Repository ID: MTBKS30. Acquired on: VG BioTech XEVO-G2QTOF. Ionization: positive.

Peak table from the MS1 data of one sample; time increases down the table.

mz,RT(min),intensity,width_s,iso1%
227.197,8.11,1.2e2,2,-
281.250,8.12,2.8e2,9,-
130.053,8.12,1.4e2,2,-
130.048,8.12,1.9e2,3,-
184.087,8.12,1.2e2,1,-
111.525,8.13,1.7e2,1,-
178.993,8.13,1.5e2,1,-
156.987,8.14,1.7e2,2,-
190.960,8.14,1.6e2,3,-
158.987,8.14,1.4e2,1,-
269.209,8.14,1.3e2,4,-
130.008,8.14,1.8e2,3,-
195.994,8.15,1.5e2,1,-
112.519,8.15,2.7e2,2,-
147.929,8.15,2.7e2,1,-
295.231,8.15,1.8e2,3,-
165.986,8.15,1.2e2,3,-
182.960,8.15,1.7e2,2,-
130.005,8.16,2.0e2,2,-
190.955,8.16,2.0e2,1,-
140.994,8.17,1.7e2,5,-
165.982,8.17,3.0e2,1,-
199.170,8.17,1.3e2,4,-
130.965,8.17,1.2e2,10,-
251.198,8.18,2.5e2,1,-
149.934,8.18,1.8e2,2,-
237.183,8.18,1.2e2,2,-
184.983,8.18,4.9e2,5,-
91.503,8.18,2.5e2,3,-
121.101,8.18,1.2e2,3,-
90.506,8.19,4.9e2,3,-
325.244,8.19,1.6e2,5,-
176.095,8.19,1.4e2,2,-
325.238,8.19,1.9e2,4,-
186.982,8.20,2.8e2,5,-
148.059,8.20,1.4e2,7,-
182.959,8.20,1.2e2,4,-
113.017,8.20,2.6e2,3,-
188.956,8.20,1.8e2,6,-
297.243,8.23,1.4e2,3,-
102.032,8.23,1.2e2,4,-
160.096,8.24,1.8e2,6,-
281.255,8.24,1.3e2,3,-
190.956,8.24,1.6e2,6,-
131.533,8.25,2.0e2,4,-
279.231,8.25,2.5e2,10,-
91.504,8.25,1.6e2,3,-
94.045,8.25,1.3e2,4,-
157.999,8.25,3.1e2,1,-
148.062,8.25,1.9e2,1,-
147.930,8.25,1.7e2,5,-
297.250,8.26,1.3e2,5,-
449.104,8.26,2.0e2,7,-
156.991,8.26,1.8e2,1,-
223.991,8.26,1.2e2,1,-
167.107,8.26,1.2e2,2,-
130.008,8.26,1.2e2,5,-
149.931,8.27,1.4e2,2,-
158.003,8.27,3.2e2,1,-
509.184,8.27,1.2e2,3,-
141.982,8.27,1.8e2,2,-
199.134,8.27,1.7e2,2,-
181.121,8.28,2.2e2,3,-
139.991,8.29,2.3e2,1,-
112.520,8.29,2.0e2,7,-
481.223,8.29,1.6e2,3,-
91.007,8.29,1.4e2,2,-
149.927,8.29,1.4e2,2,-
188.955,8.29,1.2e2,3,-
251.201,8.30,2.4e2,3,-
224.163,8.30,1.8e2,3,-
171.145,8.30,1.6e2,1,-
142.121,8.30,1.5e2,2,-
149.987,8.30,1.2e2,3,-
90.507,8.30,3.9e2,4,-
91.501,8.30,1.5e2,1,-
297.239,8.31,1.9e2,1,-
130.007,8.31,1.6e2,5,-
94.044,8.31,1.4e2,3,-
227.202,8.31,1.6e2,1,-
449.123,8.31,1.2e2,1,-
176.089,8.31,1.5e2,1,-
188.958,8.32,1.6e2,2,-
148.061,8.32,2.0e2,2,-
111.117,8.32,1.9e2,1,-
91.505,8.32,1.9e2,2,-
186.977,8.33,1.6e2,3,-
153.130,8.33,1.2e2,1,-
190.957,8.33,1.3e2,5,-
156.994,8.33,1.2e2,3,-
112.517,8.33,2.6e2,3,-
169.976,8.33,1.4e2,2,-
158.001,8.34,2.7e2,5,-
111.116,8.34,1.9e2,2,-
141.982,8.34,1.8e2,1,-
112.521,8.34,1.5e2,3,-
130.049,8.34,1.8e2,5,-
355.100,8.34,1.6e2,4,-
110.019,8.35,3.1e2,1,-
224.157,8.35,1.7e2,2,-
111.521,8.35,3.4e2,5,-
131.529,8.35,1.6e2,1,-
648.204,8.35,1.2e2,2,-
91.505,8.36,2.1e2,4,-
141.985,8.36,1.8e2,2,-
149.929,8.36,1.5e2,7,-
223.987,8.36,1.4e2,5,-
251.196,8.36,1.2e2,6,-
281.248,8.36,2.4e2,3,31
131.534,8.36,2.1e2,2,-
449.107,8.36,1.2e2,3,-
171.148,8.37,1.9e2,3,-
199.170,8.37,1.9e2,8,-
182.985,8.38,1.2e2,2,-
158.963,8.38,3.7e2,3,-
443.317,8.38,3.0e2,3,-
130.005,8.38,2.1e2,3,-
90.500,8.38,1.4e2,4,-
190.952,8.38,1.3e2,3,-
94.043,8.41,3.9e2,3,-
367.147,8.41,2.5e2,4,-
147.932,8.41,2.1e2,3,-
182.961,8.41,2.0e2,2,-
102.033,8.41,1.6e2,3,-
156.991,8.41,2.1e2,5,-
147.928,8.41,1.4e2,3,-
169.977,8.41,1.4e2,3,-
295.233,8.41,1.2e2,3,-
279.231,8.41,3.2e2,6,31
160.095,8.41,1.6e2,4,-
188.960,8.41,1.3e2,4,-
114.017,8.41,1.2e2,1,-
158.003,8.42,2.5e2,3,-
297.240,8.42,2.3e2,5,-
182.965,8.42,1.2e2,3,-
186.981,8.43,3.0e2,7,-
355.096,8.43,1.4e2,2,-
227.200,8.43,1.2e2,4,-
449.117,8.43,1.6e2,6,-
130.047,8.43,1.4e2,1,-
131.532,8.43,1.6e2,5,-
295.224,8.43,1.3e2,3,-
449.108,8.43,1.3e2,1,-
176.089,8.44,1.6e2,2,-
149.928,8.44,1.5e2,1,-
188.957,8.45,1.6e2,2,-
153.129,8.45,1.5e2,2,-
223.989,8.45,1.6e2,4,-
139.985,8.45,2.9e2,2,-
113.016,8.45,2.7e2,2,-
163.037,8.46,2.4e2,1,-
355.102,8.46,1.6e2,1,-
90.509,8.47,2.8e2,3,-
90.506,8.47,5.0e2,8,-
158.962,8.47,4.1e2,4,-
190.957,8.47,1.5e2,4,-
151.035,8.47,1.6e2,2,-
158.003,8.48,2.6e2,3,-
476.283,8.48,1.6e2,1,-
141.984,8.48,1.5e2,4,-
158.960,8.48,4.2e2,1,-
281.250,8.48,2.8e2,3,-
224.164,8.48,1.7e2,2,-
160.094,8.48,1.6e2,1,-
279.238,8.49,2.4e2,2,-
335.203,8.49,1.5e2,1,-
153.127,8.49,1.4e2,2,-
112.521,8.49,1.8e2,1,-
449.114,8.49,1.7e2,1,-
165.983,8.49,1.3e2,3,-
279.227,8.49,2.1e2,2,-
223.989,8.49,1.7e2,2,-
297.246,8.50,2.6e2,2,-
148.061,8.50,2.0e2,1,-
199.170,8.50,1.9e2,3,-
130.008,8.50,1.6e2,7,-
295.225,8.50,1.4e2,2,-
156.991,8.50,1.2e2,3,-
163.041,8.51,3.1e2,3,-
171.143,8.51,1.3e2,2,-
141.987,8.51,1.2e2,2,-
160.094,8.51,1.2e2,1,-
213.149,8.52,4.7e2,5,-
101.071,8.52,2.3e2,2,-
190.961,8.52,1.5e2,3,-
519.335,8.52,1.2e2,1,-
143.957,8.52,1.2e2,2,-
156.991,8.52,1.2e2,3,-
169.978,8.52,1.2e2,2,-
181.125,8.52,4.0e2,2,-
449.112,8.52,1.4e2,2,-
114.017,8.52,1.2e2,4,-
449.105,8.53,1.5e2,4,-
130.050,8.53,2.1e2,2,-
1008.055,8.53,1.3e2,5,-
141.980,8.53,1.6e2,3,-
157.999,8.53,1.6e2,5,-
149.933,8.53,1.2e2,1,-
112.520,8.54,2.1e2,2,-
147.929,8.54,2.8e2,2,-
160.097,8.54,2.2e2,1,-
188.957,8.54,1.7e2,2,-
148.056,8.54,1.2e2,1,-
149.930,8.55,1.6e2,3,-
113.016,8.55,2.5e2,7,-
156.987,8.55,1.7e2,3,-
518.326,8.55,2.6e2,5,-
295.226,8.56,2.0e2,2,-
335.200,8.56,1.8e2,5,-
213.184,8.56,1.6e2,4,-
176.093,8.56,1.3e2,3,-
91.506,8.58,1.9e2,8,-
224.166,8.59,1.8e2,2,-
367.152,8.59,1.8e2,2,-
599.401,8.59,1.4e2,1,-
158.960,8.60,3.5e2,8,-
158.003,8.60,2.4e2,3,-
223.989,8.60,2.2e2,2,-
91.503,8.60,2.0e2,4,-
223.994,8.60,1.7e2,4,-
149.931,8.61,1.6e2,2,-
85.073,8.61,1.2e2,1,-
148.061,8.61,1.7e2,2,-
153.130,8.61,1.4e2,4,-
140.995,8.61,1.7e2,4,-
113.019,8.62,2.1e2,2,-
251.193,8.62,1.6e2,2,-
151.035,8.62,1.2e2,1,-
468.246,8.62,2.2e2,1,-
335.192,8.62,1.3e2,4,-
176.087,8.62,1.2e2,1,-
213.189,8.62,1.2e2,2,-
281.247,8.63,2.4e2,3,-
112.518,8.63,3.1e2,3,-
421.233,8.63,3.0e2,3,-
512.306,8.63,2.5e2,4,-
171.147,8.63,1.7e2,1,-
131.534,8.63,1.7e2,3,-
186.956,8.63,1.7e2,2,-
188.959,8.63,1.3e2,5,-
169.975,8.63,1.3e2,3,-
403.231,8.63,1.3e2,1,-
94.044,8.63,1.2e2,4,-
181.123,8.63,1.3e2,2,-
141.984,8.64,2.8e2,1,-
223.987,8.64,1.4e2,3,-
355.107,8.64,1.2e2,3,-
467.243,8.65,4.3e2,4,-
293.209,8.65,1.6e2,4,-
421.240,8.65,5.0e2,2,-
355.096,8.65,1.4e2,3,-
156.991,8.65,1.7e2,6,-
165.983,8.66,1.3e2,3,-
113.017,8.66,2.2e2,4,-
186.986,8.66,2.0e2,2,-
297.246,8.67,2.3e2,1,-
422.235,8.67,1.4e2,1,-
286.904,8.67,1.2e2,2,-
293.216,8.67,1.9e2,3,-
186.959,8.67,1.3e2,2,-
297.236,8.67,2.3e2,3,-
139.987,8.68,4.0e2,14,-
142.123,8.68,1.3e2,1,-
421.233,8.68,2.7e2,3,-
112.517,8.68,2.4e2,3,-
171.150,8.68,1.5e2,1,-
101.070,8.69,1.2e2,2,-
518.317,8.69,1.4e2,3,-
512.309,8.69,1.7e2,2,-
329.248,8.69,1.3e2,5,-
224.166,8.70,2.1e2,1,-
149.930,8.70,1.4e2,5,-
110.019,8.70,2.9e2,1,-
199.171,8.70,1.8e2,1,-
148.060,8.70,1.4e2,4,-
158.002,8.71,2.6e2,1,-
158.961,8.71,3.8e2,4,-
160.099,8.72,1.3e2,2,-
91.506,8.72,2.2e2,2,-
113.018,8.72,1.7e2,1,-
195.992,8.72,1.7e2,3,-
186.980,8.73,2.9e2,5,-
279.231,8.73,2.3e2,4,-
85.077,8.73,1.2e2,3,-
297.246,8.75,1.8e2,2,-
500.336,8.75,1.8e2,4,-
227.196,8.75,1.8e2,3,-
455.279,8.75,1.7e2,6,-
182.962,8.75,1.3e2,4,-
141.980,8.76,1.9e2,3,-
171.148,8.76,1.4e2,2,-
523.271,8.77,3.4e2,3,-
281.242,8.77,2.3e2,3,-
190.959,8.77,2.2e2,1,-
131.533,8.77,2.0e2,3,-
353.085,8.77,1.2e2,4,-
437.273,8.78,3.7e2,5,-
169.976,8.78,1.5e2,1,-
130.007,8.78,1.3e2,1,-
297.242,8.78,3.0e2,4,-
102.033,8.78,1.6e2,4,-
227.199,8.78,1.5e2,1,-
176.090,8.78,1.3e2,3,-
112.519,8.79,2.9e2,4,-
110.023,8.79,2.1e2,2,-
141.984,8.79,1.8e2,7,-
94.044,8.79,1.4e2,3,-
523.278,8.79,3.5e2,3,-
449.115,8.79,2.5e2,2,-
142.123,8.79,2.0e2,1,-
355.097,8.79,1.3e2,1,-
167.998,8.79,1.3e2,2,-
153.125,8.79,1.3e2,2,-
85.076,8.80,1.3e2,2,-
163.038,8.80,3.6e2,2,-
335.195,8.80,1.2e2,2,-
279.236,8.81,3.1e2,1,-
156.992,8.81,1.9e2,2,-
130.966,8.81,1.2e2,4,-
186.978,8.81,1.8e2,1,-
139.983,8.81,1.6e2,4,-
523.268,8.81,1.8e2,1,-
223.988,8.82,2.1e2,7,-
224.163,8.82,1.4e2,3,-
186.957,8.82,1.4e2,3,-
143.957,8.82,1.4e2,2,-
176.096,8.82,1.3e2,4,-
251.198,8.82,1.8e2,3,-
158.964,8.82,1.4e2,2,-
149.932,8.82,1.3e2,2,-
139.991,8.83,2.8e2,3,-
91.504,8.83,2.3e2,2,-
163.041,8.83,2.4e2,3,-
329.253,8.83,1.3e2,1,-
281.243,8.83,1.8e2,3,-
111.518,8.84,4.0e2,1,-
140.993,8.84,2.1e2,1,-
130.049,8.84,1.6e2,7,-
158.000,8.84,1.5e2,2,-
130.008,8.85,1.8e2,2,-
153.127,8.85,1.7e2,2,-
160.098,8.85,1.4e2,3,-
335.192,8.85,1.2e2,2,-
279.232,8.85,2.8e2,9,-
297.249,8.85,2.6e2,1,-
158.965,8.85,1.4e2,2,-
113.016,8.86,3.0e2,3,-
281.249,8.87,2.1e2,7,-
223.985,8.87,2.0e2,3,-
149.932,8.87,1.6e2,5,-
111.522,8.87,4.6e2,2,-
188.960,8.87,1.8e2,4,-
141.987,8.87,1.6e2,3,-
251.203,8.87,1.5e2,6,-
190.958,8.88,2.5e2,2,-
188.957,8.88,1.4e2,4,-
147.933,8.88,1.2e2,2,-
186.981,8.88,3.8e2,3,-
176.091,8.88,1.7e2,2,-
335.202,8.88,1.3e2,2,-
223.988,8.89,2.0e2,4,-
91.505,8.89,2.0e2,3,-
156.992,8.89,1.7e2,3,-
141.979,8.89,1.6e2,2,-
449.101,8.89,1.3e2,4,-
355.097,8.89,1.4e2,1,-
195.991,8.89,1.3e2,3,-
284.915,8.89,1.2e2,2,-
297.244,8.90,3.1e2,7,-
112.516,8.90,1.8e2,1,-
90.510,8.91,3.0e2,3,-
131.535,8.91,2.8e2,2,-
91.502,8.91,1.8e2,2,-
110.020,8.93,2.0e2,5,-
99.511,8.93,1.7e2,3,-
156.990,8.93,3.5e2,3,-
160.094,8.93,1.5e2,2,-
147.930,8.93,1.3e2,4,-
141.984,8.94,2.5e2,8,-
113.013,8.94,1.6e2,2,-
213.191,8.94,1.8e2,1,-
227.195,8.94,1.3e2,4,-
176.094,8.95,1.5e2,4,-
279.228,8.95,2.9e2,4,-
158.000,8.95,1.8e2,2,-
130.007,8.95,1.3e2,3,-
158.985,8.95,1.3e2,1,-
148.061,8.95,1.5e2,1,-
279.239,8.95,1.4e2,2,-
89.506,8.95,1.2e2,1,-
158.957,8.96,2.2e2,4,-
147.931,8.96,1.9e2,3,-
94.043,8.96,1.2e2,2,-
160.098,8.96,1.7e2,3,-
130.046,8.96,1.6e2,1,-
165.984,8.96,1.5e2,2,-
353.208,8.96,1.4e2,2,-
188.955,8.96,1.3e2,3,-
213.183,8.96,1.2e2,2,-
91.502,8.97,2.2e2,2,-
